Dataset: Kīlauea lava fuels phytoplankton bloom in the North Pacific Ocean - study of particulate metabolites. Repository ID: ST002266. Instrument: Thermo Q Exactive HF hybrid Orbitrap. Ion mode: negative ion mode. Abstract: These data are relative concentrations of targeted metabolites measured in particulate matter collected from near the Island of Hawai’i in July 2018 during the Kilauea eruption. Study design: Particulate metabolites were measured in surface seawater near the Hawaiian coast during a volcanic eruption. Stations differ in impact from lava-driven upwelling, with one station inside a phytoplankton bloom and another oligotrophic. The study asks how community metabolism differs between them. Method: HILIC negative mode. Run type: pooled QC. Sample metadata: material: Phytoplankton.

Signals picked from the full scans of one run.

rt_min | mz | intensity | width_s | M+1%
21.41 | 118.9652 | 2.7e5 | 76 | -
21.41 | 61.0089 | 1.0e5 | 23 | -
21.43 | 129.0547 | 6.0e4 | 10 | -
21.44 | 184.9374 | 2.3e5 | 24 | -
21.44 | 176.9561 | 2.2e5 | 115 | -
21.44 | 61.0046 | 1.8e5 | 7 | -
21.44 | 186.9327 | 1.0e5 | 7 | -
21.44 | 250.9221 | 9.6e4 | 6 | -
21.44 | 212.8347 | 6.2e4 | 8 | -
21.46 | 249.9704 | 9.1e4 | 18 | -
21.47 | 60.9474 | 1.1e5 | 4 | -
21.47 | 226.8750 | 7.2e4 | 10 | -
21.49 | 139.9371 | 1.2e5 | 25 | -
21.49 | 227.6970 | 1.0e5 | 12 | -
21.50 | 143.1068 | 2.1e5 | 257 | -
21.50 | 155.9995 | 9.1e4 | 6 | -
21.54 | 107.0432 | 1.5e5 | 8 | -
21.55 | 173.0462 | 2.8e5 | 6 | -
21.55 | 189.0777 | 1.6e5 | 6 | -
21.55 | 147.0667 | 1.3e5 | 8 | -
21.55 | 190.0729 | 1.1e5 | 6 | -
